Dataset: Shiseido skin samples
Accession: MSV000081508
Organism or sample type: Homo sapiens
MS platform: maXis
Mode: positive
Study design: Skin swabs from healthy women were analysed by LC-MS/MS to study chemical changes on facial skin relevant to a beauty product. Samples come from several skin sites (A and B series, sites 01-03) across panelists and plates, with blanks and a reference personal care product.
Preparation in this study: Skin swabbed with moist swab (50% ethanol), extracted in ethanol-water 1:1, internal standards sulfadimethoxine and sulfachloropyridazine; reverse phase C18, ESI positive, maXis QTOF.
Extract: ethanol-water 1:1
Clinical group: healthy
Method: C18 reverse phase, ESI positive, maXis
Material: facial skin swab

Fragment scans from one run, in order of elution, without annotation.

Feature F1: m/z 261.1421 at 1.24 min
mz 86.094 abund 61, mz 109.099 abund 197, mz 132.102 abund 1000, mz 133.108 abund 434, mz 142.091 abund 298, mz 167.083 abund 224, mz 173.059 abund 264, mz 182.975 abund 214
mz 189.131 abund 339, mz 198.123 abund 166, mz 199.111 abund 237, mz 216.039 abund 230, mz 216.922 abund 237, mz 220.061 abund 359, mz 220.937 abund 366, mz 227.059 abund 291
mz 243.138 abund 254, mz 245.118 abund 207

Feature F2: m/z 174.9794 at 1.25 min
mz 125.002 abund 484, mz 130.031 abund 505, mz 134.976 abund 384, mz 156.957 abund 342, mz 156.976 abund 1000, mz 157.953 abund 484, mz 158.013 abund 389

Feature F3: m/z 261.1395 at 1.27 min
mz 86.097 abund 542, mz 125.093 abund 381, mz 132.103 abund 1000, mz 159.094 abund 361, mz 161.958 abund 574, mz 173.010 abund 426, mz 193.943 abund 316, mz 198.112 abund 458
mz 199.071 abund 613, mz 199.116 abund 594, mz 205.015 abund 445, mz 217.076 abund 781, mz 241.163 abund 762, mz 243.133 abund 542, mz 244.118 abund 955, mz 245.027 abund 348
mz 245.071 abund 258, mz 248.937 abund 652

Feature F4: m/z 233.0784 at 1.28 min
mz 154.985 abund 92, mz 205.043 abund 136, mz 214.987 abund 124, mz 219.946 abund 56, mz 220.009 abund 89, mz 220.043 abund 98, mz 233.079 abund 1000

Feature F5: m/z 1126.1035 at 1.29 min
mz 160.077 abund 50, mz 188.071 abund 1000, mz 189.073 abund 132, mz 205.097 abund 896, mz 205.139 abund 88, mz 206.094 abund 45, mz 206.114 abund 68, mz 411.930 abund 30
mz 698.960 abund 38, mz 753.635 abund 23, mz 922.019 abund 591, mz 922.241 abund 41, mz 923.033 abund 150, mz 935.773 abund 41, mz 996.676 abund 38, mz 1005.936 abund 35

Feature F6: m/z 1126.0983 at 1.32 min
mz 146.057 abund 36, mz 188.071 abund 482, mz 189.069 abund 78, mz 190.047 abund 31, mz 205.097 abund 1000, mz 205.997 abund 33, mz 206.102 abund 142, mz 545.960 abund 33
mz 662.651 abund 30, mz 677.978 abund 31, mz 691.810 abund 33, mz 920.825 abund 36, mz 922.010 abund 384, mz 922.997 abund 53, mz 923.034 abund 38, mz 943.703 abund 32
mz 980.542 abund 32, mz 1014.539 abund 32

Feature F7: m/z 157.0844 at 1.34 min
mz 92.955 abund 65, mz 106.967 abund 93, mz 124.974 abund 83, mz 132.084 abund 48, mz 142.982 abund 92, mz 157.086 abund 1000

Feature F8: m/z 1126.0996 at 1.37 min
mz 146.064 abund 71, mz 159.087 abund 53, mz 188.072 abund 581, mz 188.102 abund 79, mz 189.077 abund 143, mz 205.096 abund 1000, mz 206.101 abund 223, mz 319.941 abund 41
mz 494.852 abund 66, mz 795.191 abund 34, mz 851.725 abund 29, mz 896.889 abund 37, mz 922.008 abund 308, mz 923.016 abund 256, mz 924.006 abund 44, mz 943.993 abund 32
mz 944.707 abund 31, mz 982.687 abund 60

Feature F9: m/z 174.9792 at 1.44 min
mz 106.991 abund 140, mz 125.006 abund 208, mz 130.040 abund 149, mz 130.056 abund 203, mz 138.950 abund 179, mz 142.984 abund 204, mz 148.036 abund 176, mz 154.060 abund 179
mz 155.967 abund 86, mz 156.971 abund 220, mz 158.004 abund 131, mz 159.102 abund 167, mz 174.979 abund 1000

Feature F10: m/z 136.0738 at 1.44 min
mz 135.077 abund 131, mz 136.073 abund 1000

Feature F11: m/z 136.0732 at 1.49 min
mz 119.049 abund 105, mz 136.073 abund 1000

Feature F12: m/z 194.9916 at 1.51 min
mz 111.117 abund 126, mz 127.005 abund 195, mz 133.094 abund 87, mz 136.071 abund 203, mz 171.996 abund 189, mz 175.972 abund 500, mz 176.979 abund 1000, mz 192.981 abund 261
mz 193.189 abund 408

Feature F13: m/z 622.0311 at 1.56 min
mz 186.966 abund 56, mz 228.916 abund 62, mz 248.921 abund 131, mz 248.978 abund 71, mz 290.919 abund 49, mz 329.963 abund 54, mz 351.959 abund 62, mz 373.965 abund 52
mz 383.845 abund 82, mz 393.975 abund 54, mz 399.408 abund 81, mz 413.982 abund 78, mz 417.079 abund 72, mz 478.358 abund 60, mz 540.006 abund 133, mz 561.081 abund 57
mz 563.962 abund 57, mz 622.029 abund 1000

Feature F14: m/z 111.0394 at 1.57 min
mz 87.001 abund 85, mz 88.026 abund 323, mz 90.526 abund 558, mz 96.545 abund 38, mz 97.031 abund 231, mz 98.512 abund 1000, mz 99.531 abund 976, mz 100.388 abund 49
mz 100.561 abund 61

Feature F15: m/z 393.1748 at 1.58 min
mz 150.027 abund 74, mz 167.023 abund 136, mz 223.027 abund 89, mz 227.042 abund 49, mz 233.075 abund 136, mz 251.077 abund 74, mz 276.900 abund 95, mz 277.092 abund 80
mz 316.855 abund 84, mz 319.884 abund 120, mz 329.169 abund 117, mz 347.002 abund 104, mz 350.867 abund 192, mz 361.261 abund 53, mz 377.026 abund 50, mz 390.887 abund 114
mz 391.323 abund 99, mz 393.174 abund 1000

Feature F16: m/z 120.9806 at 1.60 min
mz 84.960 abund 1000, mz 102.016 abund 134, mz 102.974 abund 386, mz 104.962 abund 55, mz 120.981 abund 596

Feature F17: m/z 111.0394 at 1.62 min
mz 81.520 abund 258, mz 86.708 abund 62, mz 86.922 abund 266, mz 87.073 abund 42, mz 87.298 abund 98, mz 90.522 abund 219, mz 98.508 abund 305, mz 98.527 abund 73
mz 99.508 abund 316, mz 99.531 abund 1000, mz 99.829 abund 64, mz 100.895 abund 56, mz 107.520 abund 353

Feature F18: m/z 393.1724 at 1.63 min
mz 149.031 abund 109, mz 150.027 abund 89, mz 165.054 abund 64, mz 261.127 abund 120, mz 263.033 abund 78, mz 267.063 abund 91, mz 311.856 abund 81, mz 335.197 abund 62
mz 346.964 abund 51, mz 349.807 abund 51, mz 350.180 abund 42, mz 351.831 abund 43, mz 354.912 abund 87, mz 361.151 abund 67, mz 364.938 abund 78, mz 368.960 abund 123
mz 372.886 abund 67, mz 393.171 abund 1000

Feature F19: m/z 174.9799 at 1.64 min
mz 125.005 abund 180, mz 156.943 abund 137, mz 156.973 abund 501, mz 158.002 abund 101, mz 174.980 abund 1000

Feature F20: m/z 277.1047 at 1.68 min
mz 121.100 abund 189, mz 148.036 abund 176, mz 207.047 abund 84, mz 209.092 abund 141, mz 213.076 abund 227, mz 217.040 abund 137, mz 230.931 abund 170, mz 233.076 abund 216
mz 248.937 abund 162, mz 249.106 abund 198, mz 267.047 abund 275, mz 275.111 abund 162, mz 277.103 abund 1000

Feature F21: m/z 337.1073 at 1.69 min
mz 194.124 abund 108, mz 223.109 abund 107, mz 231.049 abund 85, mz 233.169 abund 165, mz 238.886 abund 95, mz 248.159 abund 61, mz 254.876 abund 68, mz 259.113 abund 89
mz 326.089 abund 39, mz 335.223 abund 88, mz 335.255 abund 56, mz 337.106 abund 1000

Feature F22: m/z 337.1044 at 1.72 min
mz 139.059 abund 91, mz 171.073 abund 127, mz 185.077 abund 111, mz 217.091 abund 139, mz 249.047 abund 92, mz 272.893 abund 95, mz 280.880 abund 84, mz 290.892 abund 100
mz 302.936 abund 131, mz 308.921 abund 147, mz 319.277 abund 141, mz 320.901 abund 123, mz 331.211 abund 95, mz 335.226 abund 156, mz 337.107 abund 1000

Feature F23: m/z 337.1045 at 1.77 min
mz 191.086 abund 169, mz 204.070 abund 224, mz 239.152 abund 141, mz 249.048 abund 205, mz 254.071 abund 38, mz 263.001 abund 147, mz 277.933 abund 120, mz 279.143 abund 105
mz 281.903 abund 51, mz 284.878 abund 141, mz 293.063 abund 156, mz 295.059 abund 179, mz 308.913 abund 216, mz 314.205 abund 162, mz 321.216 abund 212, mz 329.897 abund 141
mz 335.168 abund 314, mz 337.105 abund 1000

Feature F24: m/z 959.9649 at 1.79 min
mz 432.990 abund 25, mz 452.540 abund 82, mz 566.930 abund 115, mz 596.938 abund 96, mz 601.951 abund 115, mz 660.703 abund 29, mz 699.730 abund 89, mz 768.665 abund 96
mz 784.706 abund 161, mz 892.098 abund 38, mz 940.220 abund 47, mz 957.994 abund 229, mz 959.965 abund 1000

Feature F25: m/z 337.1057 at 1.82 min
mz 95.088 abund 197, mz 188.918 abund 129, mz 193.059 abund 64, mz 207.053 abund 115, mz 209.933 abund 35, mz 221.023 abund 99, mz 239.154 abund 105, mz 254.880 abund 106
mz 299.904 abund 95, mz 308.918 abund 33, mz 309.918 abund 118, mz 311.045 abund 92, mz 316.959 abund 189, mz 317.968 abund 53, mz 320.161 abund 114, mz 335.159 abund 347
mz 337.110 abund 1000

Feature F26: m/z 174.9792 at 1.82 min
mz 132.044 abund 1000, mz 158.004 abund 624, mz 158.100 abund 238

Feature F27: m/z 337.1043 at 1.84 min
mz 177.115 abund 66, mz 180.988 abund 69, mz 195.080 abund 47, mz 203.083 abund 83, mz 209.753 abund 26, mz 215.095 abund 54, mz 223.091 abund 59, mz 259.952 abund 77
mz 282.142 abund 46, mz 293.083 abund 44, mz 302.886 abund 73, mz 308.906 abund 27, mz 319.306 abund 59, mz 335.173 abund 586, mz 335.226 abund 53, mz 337.105 abund 1000

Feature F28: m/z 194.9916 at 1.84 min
mz 89.058 abund 270, mz 158.962 abund 129, mz 176.981 abund 334, mz 177.088 abund 41, mz 194.993 abund 1000

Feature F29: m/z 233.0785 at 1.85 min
mz 186.970 abund 84, mz 198.933 abund 70, mz 204.019 abund 98, mz 206.987 abund 83, mz 213.919 abund 76, mz 217.037 abund 68, mz 233.078 abund 1000

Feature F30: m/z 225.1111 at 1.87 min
mz 120.079 abund 220, mz 122.096 abund 76, mz 129.994 abund 94, mz 139.040 abund 101, mz 159.968 abund 203, mz 160.012 abund 74, mz 165.139 abund 133, mz 176.919 abund 142
mz 179.086 abund 93, mz 184.970 abund 73, mz 197.951 abund 33, mz 203.813 abund 28, mz 225.108 abund 1000

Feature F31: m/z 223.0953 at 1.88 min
mz 145.063 abund 125, mz 151.038 abund 377, mz 171.034 abund 199, mz 176.076 abund 312, mz 205.074 abund 433, mz 215.042 abund 325, mz 223.094 abund 1000

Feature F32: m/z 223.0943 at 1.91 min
mz 89.061 abund 77, mz 116.986 abund 78, mz 138.943 abund 124, mz 141.965 abund 110, mz 205.078 abund 37, mz 216.976 abund 81, mz 221.081 abund 66, mz 223.093 abund 1000

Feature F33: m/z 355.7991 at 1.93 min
mz 84.042 abund 352, mz 98.105 abund 383, mz 136.083 abund 386, mz 172.994 abund 371, mz 205.005 abund 352, mz 235.133 abund 424, mz 239.097 abund 318, mz 248.083 abund 470
mz 269.132 abund 341, mz 292.907 abund 367, mz 313.072 abund 337, mz 319.107 abund 526, mz 320.901 abund 322, mz 325.794 abund 375, mz 341.110 abund 375, mz 343.788 abund 417
mz 349.793 abund 326, mz 355.804 abund 1000

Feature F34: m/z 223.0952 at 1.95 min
mz 113.964 abund 25, mz 181.011 abund 62, mz 204.018 abund 75, mz 205.033 abund 72, mz 223.094 abund 1000

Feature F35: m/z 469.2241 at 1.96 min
mz 160.925 abund 42, mz 181.048 abund 41, mz 182.083 abund 62, mz 223.097 abund 38, mz 257.135 abund 40, mz 292.958 abund 44, mz 293.091 abund 49, mz 312.071 abund 52
mz 326.070 abund 41, mz 353.080 abund 70, mz 368.874 abund 54, mz 373.124 abund 38, mz 404.094 abund 45, mz 444.171 abund 52, mz 454.222 abund 47, mz 459.941 abund 56
mz 467.208 abund 125, mz 469.227 abund 1000

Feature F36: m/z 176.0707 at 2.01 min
mz 92.950 abund 890, mz 106.991 abund 780, mz 116.976 abund 440, mz 132.043 abund 771, mz 139.056 abund 881, mz 140.957 abund 944, mz 153.057 abund 1000, mz 156.960 abund 513
mz 156.973 abund 633

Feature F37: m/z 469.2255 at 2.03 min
mz 173.124 abund 62, mz 174.058 abund 69, mz 205.049 abund 52, mz 227.029 abund 51, mz 287.114 abund 87, mz 301.075 abund 70, mz 308.085 abund 60, mz 313.205 abund 61
mz 338.138 abund 84, mz 352.876 abund 71, mz 355.978 abund 78, mz 373.822 abund 60, mz 420.192 abund 60, mz 448.866 abund 50, mz 450.193 abund 52, mz 452.981 abund 85
mz 467.192 abund 999, mz 469.226 abund 1000

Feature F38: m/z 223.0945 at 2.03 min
mz 179.008 abund 168, mz 188.970 abund 124, mz 218.061 abund 254, mz 223.094 abund 1000

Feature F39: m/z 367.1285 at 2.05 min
mz 189.043 abund 108, mz 207.051 abund 46, mz 219.152 abund 28, mz 225.069 abund 27, mz 231.059 abund 28, mz 233.071 abund 128, mz 234.072 abund 29, mz 251.079 abund 97
mz 259.083 abund 33, mz 277.095 abund 237, mz 278.100 abund 35, mz 321.122 abund 1000, mz 322.124 abund 176, mz 323.128 abund 33, mz 329.043 abund 23, mz 348.864 abund 21
mz 365.178 abund 25, mz 367.131 abund 39

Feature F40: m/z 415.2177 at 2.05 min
mz 97.030 abund 493, mz 133.087 abund 188, mz 148.062 abund 181, mz 162.039 abund 164, mz 171.068 abund 173, mz 172.060 abund 228, mz 185.082 abund 255, mz 215.095 abund 1000
mz 216.090 abund 304, mz 227.075 abund 191, mz 229.108 abund 290, mz 259.015 abund 287, mz 281.107 abund 190, mz 357.952 abund 228, mz 383.186 abund 645, mz 386.890 abund 215
mz 413.206 abund 238, mz 415.219 abund 273

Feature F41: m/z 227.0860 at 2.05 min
mz 91.054 abund 222, mz 120.982 abund 182, mz 136.030 abund 215, mz 139.052 abund 174, mz 140.040 abund 186, mz 143.073 abund 170, mz 150.067 abund 179, mz 151.038 abund 641
mz 160.057 abund 229, mz 176.022 abund 209, mz 183.035 abund 204, mz 186.040 abund 182, mz 192.050 abund 193, mz 192.064 abund 243, mz 204.043 abund 209, mz 209.149 abund 179
mz 211.076 abund 175, mz 227.089 abund 1000

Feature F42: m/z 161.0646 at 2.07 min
mz 84.956 abund 13, mz 100.991 abund 24, mz 125.986 abund 19, mz 126.044 abund 25, mz 139.051 abund 230, mz 141.958 abund 10, mz 144.002 abund 23, mz 145.017 abund 18
mz 148.059 abund 97, mz 152.061 abund 19, mz 156.192 abund 11, mz 161.065 abund 1000

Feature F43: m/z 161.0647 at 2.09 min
mz 84.958 abund 47, mz 97.972 abund 22, mz 112.991 abund 20, mz 117.037 abund 9, mz 118.998 abund 11, mz 120.979 abund 18, mz 126.044 abund 115, mz 131.973 abund 20
mz 135.052 abund 12, mz 137.012 abund 14, mz 139.055 abund 263, mz 143.994 abund 10, mz 145.011 abund 12, mz 145.056 abund 12, mz 148.056 abund 36, mz 152.057 abund 18
mz 155.024 abund 19, mz 161.065 abund 1000

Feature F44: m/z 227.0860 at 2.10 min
mz 89.059 abund 75, mz 117.038 abund 88, mz 134.037 abund 75, mz 151.038 abund 59, mz 152.038 abund 78, mz 153.056 abund 95, mz 163.029 abund 37, mz 178.997 abund 96
mz 185.047 abund 65, mz 185.966 abund 59, mz 186.068 abund 84, mz 188.030 abund 70, mz 191.022 abund 51, mz 196.068 abund 104, mz 209.952 abund 36, mz 211.072 abund 198
mz 217.040 abund 66, mz 227.086 abund 1000

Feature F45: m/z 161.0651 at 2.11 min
mz 95.025 abund 12, mz 100.991 abund 10, mz 113.034 abund 15, mz 117.039 abund 133, mz 125.989 abund 19, mz 126.044 abund 97, mz 127.007 abund 10, mz 135.047 abund 11
mz 137.014 abund 11, mz 139.051 abund 221, mz 139.163 abund 30, mz 143.002 abund 8, mz 143.992 abund 10, mz 145.013 abund 14, mz 145.027 abund 9, mz 148.058 abund 87
mz 148.973 abund 9, mz 161.066 abund 1000

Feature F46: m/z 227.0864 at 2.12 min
mz 145.015 abund 71, mz 154.058 abund 83, mz 161.050 abund 122, mz 163.026 abund 108, mz 174.059 abund 109, mz 176.040 abund 131, mz 181.039 abund 100, mz 183.055 abund 171
mz 184.972 abund 162, mz 189.049 abund 82, mz 198.055 abund 148, mz 204.949 abund 103, mz 207.060 abund 101, mz 211.071 abund 139, mz 223.042 abund 109, mz 225.065 abund 82
mz 225.111 abund 95, mz 227.085 abund 1000

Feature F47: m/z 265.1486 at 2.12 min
mz 98.974 abund 706, mz 112.973 abund 536, mz 116.076 abund 294, mz 120.077 abund 105, mz 120.155 abund 137, mz 166.088 abund 1000, mz 170.961 abund 314, mz 175.058 abund 431
mz 175.068 abund 529, mz 193.090 abund 581, mz 212.075 abund 555, mz 222.072 abund 399, mz 223.147 abund 660, mz 244.048 abund 771, mz 244.989 abund 588, mz 247.130 abund 497
mz 249.169 abund 418

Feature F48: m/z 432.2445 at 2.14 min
mz 84.081 abund 436, mz 107.071 abund 363, mz 111.076 abund 359, mz 131.077 abund 363, mz 151.101 abund 324, mz 185.135 abund 544, mz 215.092 abund 541, mz 216.091 abund 324
mz 233.071 abund 413, mz 277.129 abund 514, mz 337.059 abund 328, mz 347.173 abund 1000, mz 350.181 abund 378, mz 351.687 abund 425, mz 373.128 abund 541, mz 378.037 abund 394
mz 383.194 abund 652, mz 405.807 abund 440

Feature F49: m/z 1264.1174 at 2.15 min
mz 295.195 abund 62, mz 343.114 abund 425, mz 343.156 abund 42, mz 344.119 abund 96, mz 357.058 abund 57, mz 361.119 abund 110, mz 369.139 abund 45, mz 556.405 abund 34
mz 609.662 abund 50, mz 669.194 abund 81, mz 826.348 abund 72, mz 943.994 abund 1000, mz 944.438 abund 39, mz 944.989 abund 237, mz 988.993 abund 49, mz 1007.864 abund 45
mz 1058.028 abund 45, mz 1063.721 abund 50

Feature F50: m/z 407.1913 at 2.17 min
mz 207.044 abund 32, mz 211.073 abund 52, mz 223.082 abund 37, mz 227.083 abund 34, mz 228.088 abund 32, mz 243.077 abund 34, mz 265.111 abund 37, mz 266.951 abund 31
mz 274.110 abund 34, mz 328.922 abund 43, mz 341.874 abund 61, mz 347.170 abund 292, mz 348.187 abund 76, mz 348.672 abund 31, mz 374.900 abund 34, mz 375.155 abund 38
mz 393.104 abund 40, mz 407.190 abund 1000

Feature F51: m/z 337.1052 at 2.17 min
mz 87.034 abund 117, mz 101.060 abund 81, mz 113.064 abund 64, mz 197.045 abund 91, mz 201.122 abund 76, mz 231.087 abund 81, mz 258.130 abund 93, mz 278.089 abund 100
mz 286.130 abund 74, mz 294.916 abund 106, mz 300.962 abund 69, mz 309.917 abund 84, mz 310.922 abund 61, mz 317.089 abund 62, mz 321.007 abund 102, mz 324.945 abund 80
mz 325.159 abund 138, mz 337.103 abund 1000

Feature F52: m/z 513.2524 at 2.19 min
mz 114.056 abund 28, mz 215.073 abund 27, mz 277.145 abund 31, mz 331.127 abund 28, mz 337.106 abund 28, mz 376.969 abund 35, mz 406.977 abund 28, mz 420.026 abund 24
mz 436.258 abund 23, mz 444.972 abund 22, mz 450.993 abund 22, mz 467.068 abund 31, mz 498.316 abund 26, mz 502.813 abund 24, mz 507.997 abund 23, mz 511.084 abund 23
mz 511.232 abund 71, mz 513.250 abund 1000

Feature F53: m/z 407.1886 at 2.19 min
mz 136.076 abund 32, mz 137.056 abund 33, mz 223.059 abund 47, mz 227.084 abund 54, mz 247.087 abund 25, mz 259.063 abund 23, mz 301.134 abund 28, mz 320.801 abund 33
mz 322.331 abund 40, mz 331.842 abund 24, mz 347.171 abund 151, mz 367.675 abund 38, mz 377.130 abund 24, mz 383.005 abund 32, mz 388.272 abund 24, mz 393.940 abund 31
mz 405.218 abund 34, mz 407.186 abund 1000

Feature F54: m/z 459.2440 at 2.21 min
mz 81.037 abund 100, mz 125.061 abund 167, mz 133.087 abund 353, mz 153.053 abund 96, mz 171.064 abund 404, mz 177.112 abund 106, mz 185.077 abund 160, mz 195.121 abund 215
mz 215.092 abund 639, mz 229.109 abund 164, mz 249.101 abund 99, mz 259.119 abund 1000, mz 273.132 abund 107, mz 303.146 abund 263, mz 338.699 abund 105, mz 347.172 abund 107
mz 380.896 abund 120, mz 427.220 abund 666

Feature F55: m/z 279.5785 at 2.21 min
mz 87.046 abund 212, mz 123.114 abund 192, mz 142.030 abund 164, mz 166.032 abund 157, mz 169.048 abund 136, mz 179.030 abund 181, mz 185.081 abund 803, mz 187.050 abund 139
mz 202.053 abund 171, mz 209.076 abund 237, mz 210.992 abund 145, mz 223.055 abund 152, mz 232.058 abund 154, mz 241.059 abund 157, mz 249.108 abund 168, mz 259.063 abund 567
mz 268.071 abund 1000, mz 277.076 abund 653

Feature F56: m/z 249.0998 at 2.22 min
mz 118.067 abund 27, mz 129.051 abund 26, mz 130.044 abund 30, mz 145.020 abund 58, mz 147.049 abund 53, mz 163.029 abund 47, mz 169.060 abund 30, mz 180.052 abund 30
mz 181.034 abund 45, mz 181.061 abund 44, mz 202.069 abund 30, mz 205.035 abund 30, mz 205.075 abund 36, mz 207.048 abund 30, mz 225.063 abund 38, mz 233.088 abund 122
mz 234.088 abund 31, mz 249.098 abund 1000

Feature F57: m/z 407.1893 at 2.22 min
mz 110.075 abund 62, mz 117.075 abund 72, mz 124.033 abund 57, mz 157.067 abund 51, mz 173.132 abund 78, mz 185.088 abund 103, mz 189.009 abund 50, mz 236.897 abund 71
mz 249.101 abund 91, mz 293.896 abund 54, mz 316.856 abund 52, mz 346.081 abund 50, mz 367.107 abund 68, mz 375.164 abund 62, mz 384.081 abund 88, mz 405.150 abund 58
mz 405.210 abund 52, mz 407.189 abund 1000

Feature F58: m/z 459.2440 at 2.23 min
mz 125.059 abund 55, mz 129.055 abund 57, mz 133.085 abund 117, mz 141.054 abund 105, mz 153.056 abund 305, mz 171.067 abund 112, mz 177.109 abund 60, mz 185.082 abund 190
mz 195.121 abund 143, mz 197.079 abund 76, mz 215.092 abund 445, mz 229.108 abund 117, mz 259.118 abund 1000, mz 260.120 abund 96, mz 303.145 abund 478, mz 304.149 abund 74
mz 427.218 abund 303, mz 428.211 abund 75

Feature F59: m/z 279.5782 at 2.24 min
mz 97.029 abund 275, mz 114.945 abund 215, mz 153.057 abund 247, mz 170.059 abund 206, mz 171.067 abund 206, mz 182.994 abund 304, mz 184.073 abund 320, mz 185.080 abund 974
mz 186.087 abund 253, mz 194.056 abund 219, mz 209.081 abund 340, mz 211.051 abund 208, mz 249.097 abund 532, mz 259.063 abund 583, mz 265.115 abund 279, mz 268.073 abund 1000
mz 269.922 abund 208, mz 277.077 abund 373

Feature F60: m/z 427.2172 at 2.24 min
mz 111.043 abund 192, mz 125.060 abund 199, mz 133.087 abund 593, mz 142.050 abund 220, mz 153.053 abund 357, mz 161.083 abund 291, mz 215.089 abund 1000, mz 216.095 abund 233
mz 218.067 abund 249, mz 259.114 abund 865, mz 260.124 abund 476, mz 267.026 abund 229, mz 271.111 abund 222, mz 278.135 abund 204, mz 303.142 abund 480, mz 311.135 abund 245
mz 369.175 abund 208, mz 413.701 abund 286

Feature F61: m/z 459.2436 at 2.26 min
mz 133.085 abund 124, mz 151.098 abund 115, mz 153.055 abund 388, mz 171.063 abund 250, mz 185.081 abund 125, mz 195.123 abund 179, mz 197.082 abund 138, mz 215.093 abund 499
mz 216.093 abund 115, mz 217.106 abund 188, mz 229.107 abund 209, mz 259.118 abund 1000, mz 260.121 abund 98, mz 303.145 abund 627, mz 304.146 abund 175, mz 365.184 abund 86
mz 427.215 abund 293, mz 428.222 abund 125

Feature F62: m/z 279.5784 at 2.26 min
mz 153.057 abund 305, mz 163.981 abund 149, mz 168.042 abund 135, mz 185.081 abund 1000, mz 185.107 abund 137, mz 186.081 abund 149, mz 200.162 abund 140, mz 202.019 abund 147
mz 209.003 abund 130, mz 232.058 abund 151, mz 237.032 abund 175, mz 237.065 abund 165, mz 259.065 abund 298, mz 260.082 abund 153, mz 262.105 abund 132, mz 268.070 abund 506
mz 269.089 abund 217, mz 277.077 abund 783

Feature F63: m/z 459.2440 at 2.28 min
mz 97.030 abund 103, mz 109.028 abund 115, mz 141.057 abund 85, mz 153.056 abund 226, mz 171.065 abund 217, mz 185.085 abund 94, mz 195.119 abund 121, mz 197.081 abund 109
mz 215.091 abund 489, mz 216.097 abund 126, mz 241.105 abund 83, mz 259.117 abund 1000, mz 261.130 abund 125, mz 303.145 abund 773, mz 304.147 abund 99, mz 347.172 abund 89
mz 427.216 abund 192, mz 428.227 abund 94

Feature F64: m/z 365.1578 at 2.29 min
mz 151.096 abund 6, mz 167.070 abund 22, mz 176.109 abund 11, mz 183.081 abund 11, mz 206.111 abund 16, mz 207.108 abund 7, mz 215.092 abund 5, mz 239.067 abund 11
mz 246.119 abund 13, mz 247.028 abund 14, mz 251.075 abund 13, mz 255.033 abund 11, mz 290.145 abund 5, mz 346.209 abund 9, mz 359.877 abund 11, mz 363.165 abund 54
mz 365.158 abund 1000

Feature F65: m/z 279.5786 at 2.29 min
mz 85.034 abund 147, mz 105.070 abund 135, mz 124.989 abund 149, mz 153.057 abund 224, mz 158.995 abund 185, mz 169.045 abund 149, mz 185.080 abund 500, mz 186.084 abund 202
mz 203.020 abund 158, mz 203.069 abund 150, mz 207.037 abund 136, mz 225.082 abund 136, mz 249.098 abund 183, mz 259.063 abund 306, mz 268.071 abund 1000, mz 269.071 abund 129
mz 277.077 abund 431, mz 278.068 abund 196

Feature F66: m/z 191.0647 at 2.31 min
mz 105.963 abund 44, mz 138.066 abund 183, mz 147.036 abund 156, mz 147.945 abund 137, mz 156.057 abund 298, mz 161.060 abund 501, mz 162.069 abund 325, mz 165.138 abund 176
mz 169.053 abund 455, mz 174.971 abund 249, mz 186.999 abund 237, mz 191.064 abund 1000

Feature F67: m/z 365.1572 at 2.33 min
mz 193.037 abund 20, mz 199.069 abund 24, mz 204.140 abund 25, mz 209.056 abund 22, mz 220.939 abund 36, mz 249.104 abund 28, mz 260.019 abund 31, mz 277.075 abund 32
mz 297.900 abund 20, mz 305.163 abund 47, mz 309.033 abund 40, mz 317.102 abund 23, mz 326.158 abund 34, mz 329.160 abund 39, mz 351.994 abund 25, mz 363.162 abund 437
mz 363.217 abund 43, mz 365.157 abund 1000

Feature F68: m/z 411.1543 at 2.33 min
mz 155.079 abund 41, mz 183.076 abund 44, mz 207.053 abund 99, mz 233.079 abund 107, mz 234.072 abund 72, mz 249.098 abund 51, mz 251.084 abund 70, mz 273.872 abund 50
mz 277.090 abund 141, mz 282.183 abund 56, mz 290.118 abund 57, mz 321.116 abund 54, mz 321.133 abund 56, mz 365.149 abund 1000, mz 366.148 abund 120, mz 368.225 abund 96
mz 391.195 abund 62, mz 409.181 abund 207

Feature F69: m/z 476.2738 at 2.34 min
mz 153.055 abund 291, mz 185.081 abund 202, mz 215.091 abund 182, mz 249.102 abund 158, mz 259.112 abund 460, mz 285.141 abund 202, mz 303.145 abund 396, mz 304.148 abund 248
mz 305.170 abund 118, mz 309.052 abund 107, mz 321.157 abund 161, mz 365.147 abund 147, mz 410.210 abund 134, mz 424.167 abund 175, mz 427.216 abund 1000, mz 428.221 abund 295
mz 459.252 abund 124, mz 467.735 abund 100

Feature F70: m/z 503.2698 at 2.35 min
mz 97.028 abund 169, mz 133.086 abund 234, mz 141.055 abund 121, mz 153.055 abund 402, mz 171.066 abund 117, mz 177.115 abund 142, mz 185.082 abund 344, mz 195.123 abund 277
mz 197.079 abund 120, mz 215.092 abund 666, mz 229.105 abund 139, mz 259.119 abund 1000, mz 271.117 abund 120, mz 303.145 abund 402, mz 317.155 abund 117, mz 347.172 abund 223
mz 471.243 abund 632, mz 472.240 abund 168

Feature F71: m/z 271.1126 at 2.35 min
mz 95.049 abund 20, mz 112.019 abund 23, mz 139.049 abund 38, mz 141.070 abund 27, mz 157.021 abund 22, mz 166.057 abund 27, mz 178.055 abund 25, mz 189.047 abund 48
mz 207.051 abund 89, mz 217.046 abund 21, mz 224.075 abund 20, mz 234.954 abund 23, mz 249.097 abund 118, mz 251.079 abund 44, mz 252.962 abund 43, mz 255.101 abund 108
mz 258.155 abund 22, mz 271.112 abund 1000

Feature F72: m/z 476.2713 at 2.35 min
mz 129.054 abund 292, mz 133.088 abund 268, mz 151.097 abund 147, mz 153.056 abund 386, mz 177.109 abund 134, mz 195.121 abund 126, mz 197.082 abund 341, mz 215.100 abund 170
mz 229.108 abund 152, mz 235.107 abund 155, mz 241.107 abund 142, mz 246.147 abund 126, mz 247.128 abund 177, mz 249.098 abund 152, mz 250.100 abund 125, mz 259.118 abund 1000
mz 303.144 abund 585, mz 427.221 abund 800

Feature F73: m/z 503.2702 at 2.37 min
mz 97.028 abund 86, mz 133.084 abund 237, mz 153.055 abund 507, mz 171.066 abund 318, mz 185.081 abund 157, mz 195.123 abund 262, mz 197.082 abund 128, mz 215.091 abund 457
mz 229.107 abund 190, mz 239.146 abund 98, mz 259.118 abund 1000, mz 260.123 abund 136, mz 273.133 abund 150, mz 303.144 abund 959, mz 304.148 abund 138, mz 347.169 abund 457
mz 471.243 abund 547, mz 472.248 abund 120

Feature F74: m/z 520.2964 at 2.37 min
mz 133.086 abund 144, mz 153.054 abund 172, mz 171.065 abund 109, mz 177.112 abund 132, mz 195.123 abund 176, mz 215.092 abund 233, mz 239.149 abund 159, mz 259.117 abund 457
mz 260.120 abund 95, mz 271.112 abund 305, mz 303.143 abund 702, mz 304.149 abund 149, mz 347.173 abund 355, mz 348.174 abund 98, mz 365.178 abund 95, mz 471.243 abund 1000
mz 472.247 abund 214, mz 520.296 abund 109
